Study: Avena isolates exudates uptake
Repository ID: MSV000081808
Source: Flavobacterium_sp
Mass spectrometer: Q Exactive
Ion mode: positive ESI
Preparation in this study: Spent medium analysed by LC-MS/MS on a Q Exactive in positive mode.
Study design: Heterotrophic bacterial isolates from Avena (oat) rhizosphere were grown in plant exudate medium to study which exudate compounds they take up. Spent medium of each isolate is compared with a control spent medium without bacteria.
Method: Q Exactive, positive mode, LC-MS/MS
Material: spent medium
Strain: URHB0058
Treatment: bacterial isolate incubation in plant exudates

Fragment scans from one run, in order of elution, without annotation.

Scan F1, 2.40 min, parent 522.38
mz,intensity
187.1491,15
205.1594,24
223.1699,23
231.1387,15
451.3235,33
469.3327,94
487.3431,64
505.3545,100
506.3539,13
522.3815,72

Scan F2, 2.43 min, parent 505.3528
mz,intensity
175.1490,18
187.1487,17
205.1595,30
223.1693,27
307.2279,15
451.3219,41
469.3327,100
470.3326,17
487.3443,63
505.3495,69

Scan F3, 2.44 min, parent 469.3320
mz,intensity
175.1494,5
187.1490,8
191.1434,9
205.1596,11
223.1698,8
231.1398,7
233.1549,7
433.3134,5
451.3230,19
469.3337,100

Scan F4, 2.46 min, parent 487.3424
mz,intensity
103.0399,13
187.1495,9
205.1594,14
223.1703,11
231.1395,6
249.1508,6
307.2287,9
451.3226,19
469.3335,38
487.3449,100

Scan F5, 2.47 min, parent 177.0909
mz,intensity
69.0345,11
88.0224,5
131.0861,4
135.0446,100
136.0479,4
149.0239,8
159.0809,5
177.0914,23

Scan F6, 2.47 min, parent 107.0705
mz,intensity
62.9910,100
79.0552,66
91.0553,50
105.0706,15

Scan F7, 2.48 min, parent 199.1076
mz,intensity
70.0661,23
74.0975,72
100.0765,27
116.1077,100
125.0717,26
153.1028,61
167.0822,22
181.0768,30
181.0979,41
199.1086,97

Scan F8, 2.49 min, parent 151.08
mz,intensity
89.0606,4
91.0553,3
95.0863,2
105.0706,31
109.0655,2
120.0447,3
121.0655,2
133.0653,100
134.0604,28
134.0690,5

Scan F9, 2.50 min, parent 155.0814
mz,intensity
58.0662,16
86.0610,7
95.0612,10
96.0452,11
113.0716,14
123.0446,9
126.0555,12
137.0712,13
138.0794,19
155.0819,100

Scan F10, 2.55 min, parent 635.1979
mz,intensity
85.0294,11
111.0449,10
129.0553,22
171.0659,17
189.0766,20
285.0767,30
297.0767,10
327.0872,44
447.1302,100
635.1986,18

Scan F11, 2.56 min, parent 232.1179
mz,intensity
84.0453,83
86.0975,3
114.0557,30
126.0556,100
127.0589,3
138.0558,4
156.0668,3
174.0767,64
213.9681,3
232.1188,31

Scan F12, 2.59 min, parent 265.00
mz,intensity
69.0347,3
119.0496,6
120.0815,6
129.0551,6
145.0502,3
149.0326,21
150.0779,36
223.9776,38
241.9883,100
256.0041,30

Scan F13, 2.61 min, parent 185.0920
mz,intensity
60.0454,9
70.0662,40
99.0563,8
111.0561,7
125.0718,6
139.0867,10
157.0977,20
166.0505,7
167.0822,10
185.0929,100

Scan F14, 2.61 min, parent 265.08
mz,intensity
117.0553,3
120.0815,4
139.0375,2
149.0327,56
150.0779,40
223.9778,42
241.9883,100
242.0128,4
256.0042,32
265.0806,95

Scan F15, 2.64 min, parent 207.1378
mz,intensity
85.0293,17
87.0449,15
105.0707,15
116.0533,16
119.0862,16
123.1174,18
145.1015,14
147.1170,45
189.1277,31
207.1380,100

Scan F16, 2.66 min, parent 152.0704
mz,intensity
80.0504,4
104.0502,10
105.0584,8
108.0449,4
120.0451,21
121.0484,3
133.0528,25
134.0607,100
135.0640,6
152.0704,11

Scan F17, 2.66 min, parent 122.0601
mz,intensity
53.0397,3
67.0552,5
81.0708,3
93.0707,3
94.0660,100
95.0500,25
95.0614,3
95.0693,4
122.0606,61

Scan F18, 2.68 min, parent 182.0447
mz,intensity
95.0133,5
95.0497,2
100.0510,7
108.0453,10
110.0607,9
136.0397,16
154.0504,22
163.0509,2
164.0345,34
182.0456,100

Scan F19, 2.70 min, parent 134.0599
mz,intensity
56.0506,4
74.0610,14
79.0552,12
91.0550,16
104.0502,5
106.0659,37
106.0869,2
116.0501,9
116.0712,4
134.0605,100

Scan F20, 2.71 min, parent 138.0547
mz,intensity
65.0396,4
67.0552,11
82.0661,11
83.0612,4
95.0863,4
110.0608,65
111.0447,45
120.0451,13
121.0293,4
138.0555,100

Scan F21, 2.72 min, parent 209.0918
mz,intensity
70.0662,100
84.0453,26
135.0810,2
150.0564,2
181.0979,84
182.1008,4
192.0663,3
209.0929,78

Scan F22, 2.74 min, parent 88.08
mz,intensity
68.0505,1
70.0661,25
72.0454,4
88.0766,100

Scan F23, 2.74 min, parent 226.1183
mz,intensity
70.0662,14
181.0974,13
209.0926,100
210.0955,3

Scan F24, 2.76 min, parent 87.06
mz,intensity
59.0614,2
70.0296,1
70.0662,21
87.0562,100

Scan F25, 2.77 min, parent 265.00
mz,intensity
99.0561,5
149.0327,7
223.9776,45
241.9882,100
256.0041,31

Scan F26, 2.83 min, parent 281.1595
mz,intensity
87.0450,5
89.0607,4
103.0398,100
107.0709,4
119.0709,5
120.0452,10
136.0623,24
147.0656,38
150.0782,59
265.0829,9

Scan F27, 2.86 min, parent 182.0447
mz,intensity
71.0501,3
95.0135,6
108.0451,11
110.0609,9
117.0553,3
136.0398,17
154.0505,25
163.0508,4
164.0349,46
182.0456,100

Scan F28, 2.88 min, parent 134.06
mz,intensity
56.0506,3
74.0611,16
79.0552,8
91.0551,16
104.0503,4
105.0340,2
106.0659,33
109.0655,2
116.0502,10
134.0606,100

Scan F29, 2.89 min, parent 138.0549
mz,intensity
65.0397,4
67.0553,7
82.0661,12
93.0343,3
95.0857,2
97.0295,3
110.0608,70
111.0449,53
120.0452,28
138.0556,100

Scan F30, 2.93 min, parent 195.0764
mz,intensity
70.0662,2
89.0606,24
125.0716,69
126.0747,1
133.0864,8
153.0665,24
164.9955,4
178.0497,7
195.0771,100

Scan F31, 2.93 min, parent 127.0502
mz,intensity
69.0344,3
81.0346,3
81.0457,19
84.0454,9
95.0610,10
108.0564,3
109.0404,54
110.0243,18
110.0608,6
127.0508,100

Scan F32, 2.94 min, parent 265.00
mz,intensity
85.0293,2
223.9774,37
241.9882,100
256.0040,36

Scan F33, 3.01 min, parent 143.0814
mz,intensity
56.0505,4
60.0455,5
70.0661,4
72.0819,15
83.0865,5
84.0819,7
97.0770,4
98.0609,17
102.0556,5
143.0820,100

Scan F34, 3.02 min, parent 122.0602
mz,intensity
53.0396,4
67.0553,2
81.0708,5
94.0660,100
95.0502,22
95.0694,3
122.0608,62

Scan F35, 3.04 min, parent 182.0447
mz,intensity
95.0135,3
100.0512,6
108.0454,11
110.0609,6
136.0401,19
136.0761,4
154.0503,33
163.0514,6
164.0349,41
182.0454,100

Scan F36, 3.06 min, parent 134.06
mz,intensity
56.0506,8
74.0611,41
79.0552,10
91.0552,17
104.0502,5
105.0584,2
106.0660,37
116.0498,10
116.0711,5
134.0606,100

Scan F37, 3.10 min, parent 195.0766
mz,intensity
89.0606,25
125.0715,74
126.0755,2
133.0867,6
153.0663,24
178.0503,2
195.0771,100

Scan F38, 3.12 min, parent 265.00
mz,intensity
223.9776,40
241.9881,100
256.0041,29

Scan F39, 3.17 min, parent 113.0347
mz,intensity
69.0344,1
70.0297,29
79.0551,1
95.0249,2
95.0610,2
96.0088,17
96.0816,1
113.0352,100

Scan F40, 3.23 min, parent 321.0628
mz,intensity
159.0283,100
282.3164,6
321.0627,23

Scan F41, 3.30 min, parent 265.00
mz,intensity
223.9777,38
241.9882,100
256.0039,32

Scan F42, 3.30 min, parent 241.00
mz,intensity
62.9900,9
64.9240,9
73.0294,25
90.9079,10
116.9579,12
213.9931,100
223.9779,73
232.0040,79

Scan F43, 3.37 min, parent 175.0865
mz,intensity
84.0455,5
87.0450,7
98.9850,29
112.9750,4
130.0659,43
132.0450,61
157.0766,27
158.0607,100
159.0639,5
175.0873,58

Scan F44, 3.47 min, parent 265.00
mz,intensity
109.0296,2
223.9775,40
241.9883,100
256.0041,29

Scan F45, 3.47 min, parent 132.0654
mz,intensity
58.0298,3
60.0455,100
72.0454,12
73.0297,14
85.0292,3
86.0610,3
86.0974,4
105.0704,4
114.0560,13
132.0661,39

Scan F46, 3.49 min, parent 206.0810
mz,intensity
116.0535,36
120.0449,43
121.0290,12
133.0654,16
138.0552,21
148.0764,17
149.0240,77
150.0274,14
161.0605,52
206.0821,100

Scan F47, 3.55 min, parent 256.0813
mz,intensity
56.0067,2
60.0455,3
105.9546,3
156.1389,6
174.1496,100
175.1542,3
190.0500,4
196.0613,16
238.0713,4
256.0823,90

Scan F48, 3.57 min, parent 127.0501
mz,intensity
71.0499,2
81.0345,4
83.0614,14
84.0454,6
99.0447,3
109.0294,2
109.0409,2
109.0769,2
110.0245,14
127.0508,100

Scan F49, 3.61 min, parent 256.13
mz,intensity
80.0134,2
156.1387,4
174.1496,100
196.0624,6
256.1324,28

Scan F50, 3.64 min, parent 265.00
mz,intensity
134.0606,5
223.9775,43
241.9881,100
256.0039,35

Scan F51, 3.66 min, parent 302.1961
mz,intensity
62.0612,4
81.0707,1
102.0921,50
103.0956,1
123.1175,12
128.1078,2
302.1972,100

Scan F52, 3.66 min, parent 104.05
mz,intensity
61.0408,100
104.0462,10

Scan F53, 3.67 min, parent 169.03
mz,intensity
55.9381,5
68.0106,5
83.0226,10
111.0451,6
137.0355,10
142.0985,7
152.0073,100

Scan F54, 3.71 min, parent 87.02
mz,intensity
69.9934,100
70.0662,30
87.0198,58

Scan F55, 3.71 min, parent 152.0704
mz,intensity
58.0662,10
59.0741,11
89.0606,6
134.0606,100
135.0643,7
152.0712,85

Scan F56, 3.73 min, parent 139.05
mz,intensity
93.0454,4
95.0609,3
121.0403,100
122.0440,5
139.0507,44

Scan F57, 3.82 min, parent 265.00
mz,intensity
223.9776,39
241.9883,100
256.0039,31

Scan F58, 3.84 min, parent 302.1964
mz,intensity
62.0612,3
81.0708,1
102.0922,52
103.0956,1
123.1175,12
128.1075,2
184.1704,2
302.1972,100

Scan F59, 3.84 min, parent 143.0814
mz,intensity
60.0454,11
70.0661,3
81.0457,21
83.0864,2
98.0611,19
125.0716,100
126.0751,2
143.0820,83

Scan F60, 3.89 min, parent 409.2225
mz,intensity
219.1027,10
221.1003,7
327.1965,7
337.1797,11
345.2094,8
355.1908,40
373.2019,37
378.1823,7
391.2126,48
409.2231,100

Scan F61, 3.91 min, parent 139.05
mz,intensity
83.0864,3
93.0454,4
95.0612,3
121.0403,100
122.0439,4
139.0507,37

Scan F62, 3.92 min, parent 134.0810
mz,intensity
56.0506,15
74.0610,100
88.0402,4
98.0972,8
106.0659,4
116.1079,5
134.0815,15

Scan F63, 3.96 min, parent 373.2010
mz,intensity
145.1015,10
175.1134,6
207.1027,6
309.1846,9
319.1703,8
327.1961,20
337.1818,39
355.1915,100
356.1938,9
373.2007,88

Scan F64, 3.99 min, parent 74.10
mz,intensity
56.0506,21
66.0897,1
71.0512,1
74.0974,100

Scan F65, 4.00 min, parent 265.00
mz,intensity
223.9774,43
241.9881,100
256.0038,35

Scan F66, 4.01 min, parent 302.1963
mz,intensity
62.0611,3
81.0709,1
102.0921,48
103.0955,1
123.1174,12
128.1076,2
184.1703,2
202.1085,1
302.1971,100

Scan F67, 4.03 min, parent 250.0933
mz,intensity
98.9851,25
135.0559,7
137.0463,6
148.0620,3
161.0975,3
223.9779,14
232.0839,95
233.0863,6
241.9883,38
250.0943,100

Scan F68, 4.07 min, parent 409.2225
mz,intensity
129.0555,7
145.1017,6
171.0662,6
201.1284,6
309.1859,6
337.1807,12
355.1914,30
373.2013,45
391.2121,45
409.2234,100

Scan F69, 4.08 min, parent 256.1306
mz,intensity
98.0974,3
156.1390,10
174.1496,100
175.1532,5
256.1319,30

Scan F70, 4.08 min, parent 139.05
mz,intensity
56.0506,2
83.0613,7
83.0864,13
94.0297,31
95.0611,4
111.0560,31
112.0401,14
121.0403,100
122.0438,3
139.0506,94

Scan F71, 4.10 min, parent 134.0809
mz,intensity
56.0506,16
74.0610,100
75.0643,2
88.0401,4
102.0557,4
116.0713,4
134.0817,13

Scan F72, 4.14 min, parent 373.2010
mz,intensity
145.1017,14
207.1020,14
291.1749,7
295.1687,6
309.1847,18
327.1965,19
337.1811,34
355.1919,100
356.1959,8
373.1995,76

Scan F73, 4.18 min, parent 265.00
mz,intensity
223.9775,49
223.9979,2
241.9882,100
256.0039,35

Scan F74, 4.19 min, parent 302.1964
mz,intensity
62.0611,3
102.0921,46
123.1175,11
128.1080,2
184.1704,1
202.1084,3
302.1971,100

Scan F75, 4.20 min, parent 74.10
mz,intensity
56.0506,83
74.0975,100

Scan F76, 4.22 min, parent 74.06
mz,intensity
56.0506,100
74.0611,25

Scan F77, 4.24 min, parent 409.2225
mz,intensity
159.1173,8
201.1288,9
203.1435,15
309.1857,6
327.1977,15
337.1805,20
355.1918,38
373.2012,48
391.2132,51
409.2239,100

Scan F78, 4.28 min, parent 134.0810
mz,intensity
56.0506,16
74.0611,100
75.0644,2
88.0403,5
102.0558,4
116.0714,4
134.0818,14

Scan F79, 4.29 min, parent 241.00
mz,intensity
54.8938,6
62.9922,7
73.0295,8
210.0136,8
213.9936,100
223.9772,69
232.0039,79

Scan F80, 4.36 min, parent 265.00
mz,intensity
223.9776,38
241.9882,100
256.0038,33

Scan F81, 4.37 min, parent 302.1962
mz,intensity
62.0612,3
81.0707,1
102.0922,52
123.1176,12
128.1077,2
184.1707,1
202.1081,2
302.1973,100

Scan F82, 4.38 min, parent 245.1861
mz,intensity
86.0973,100
132.1023,3
245.1859,10

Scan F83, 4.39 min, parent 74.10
mz,intensity
56.0506,53
74.0974,100

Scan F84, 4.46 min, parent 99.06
mz,intensity
81.0457,100
82.0491,4
83.0865,4
99.0561,12

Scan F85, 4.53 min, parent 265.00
mz,intensity
223.9776,37
241.9885,100
256.0039,34

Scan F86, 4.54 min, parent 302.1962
mz,intensity
62.0612,3
81.0709,1
102.0922,50
103.0957,1
123.1176,12
128.1078,1
184.1707,1
302.1973,100

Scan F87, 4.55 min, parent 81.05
mz,intensity
52.0194,4
54.0350,100
65.9946,5
79.0550,3

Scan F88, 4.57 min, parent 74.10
mz,intensity
56.0506,21
58.0662,1
74.0975,100

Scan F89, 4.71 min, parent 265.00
mz,intensity
196.9658,3
223.9778,44
241.9883,100
256.0039,42

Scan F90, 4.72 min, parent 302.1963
mz,intensity
62.0611,3
102.0921,46
123.1176,12
128.1075,2
184.1702,1
302.1972,100

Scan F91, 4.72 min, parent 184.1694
mz,intensity
102.0922,100
184.1704,35

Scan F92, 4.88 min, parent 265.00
mz,intensity
72.0819,3
109.0291,2
127.0396,4
214.9789,2
223.9778,48
241.9882,100
242.0132,4
256.0038,48

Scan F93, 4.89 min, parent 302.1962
mz,intensity
62.0612,3
81.0709,1
102.0922,52
103.0956,1
123.1175,12
128.1073,1
184.1699,2
302.1972,100

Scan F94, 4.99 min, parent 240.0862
mz,intensity
73.0294,7
89.0606,7
119.0497,4
121.0292,3
165.0556,26
204.0663,8
221.0684,3
222.0769,52
223.0789,3
240.0879,100

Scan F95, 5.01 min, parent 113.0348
mz,intensity
70.0298,30
95.0249,3
96.0089,17
113.0353,100

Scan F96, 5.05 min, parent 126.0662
mz,intensity
81.0457,100
99.0561,4
109.0405,45
109.0766,4
111.0211,4
126.0668,93

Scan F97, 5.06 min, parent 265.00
mz,intensity
72.0818,19
109.0289,3
116.0707,2
120.0815,2
127.0393,3
166.0872,3
223.9776,39
241.9883,100
256.0040,40

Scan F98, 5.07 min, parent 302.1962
mz,intensity
62.0612,3
81.0710,1
102.0922,53
103.0956,1
123.1175,13
128.1079,2
184.1699,2
302.1972,100

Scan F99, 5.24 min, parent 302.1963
mz,intensity
62.0612,3
81.0708,1
102.0922,52
103.0952,1
123.1175,12
128.1076,1
184.1712,1
302.1972,100

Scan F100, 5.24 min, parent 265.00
mz,intensity
72.0818,11
148.0484,12
212.8337,2
223.9775,35
241.9883,100
256.0037,32
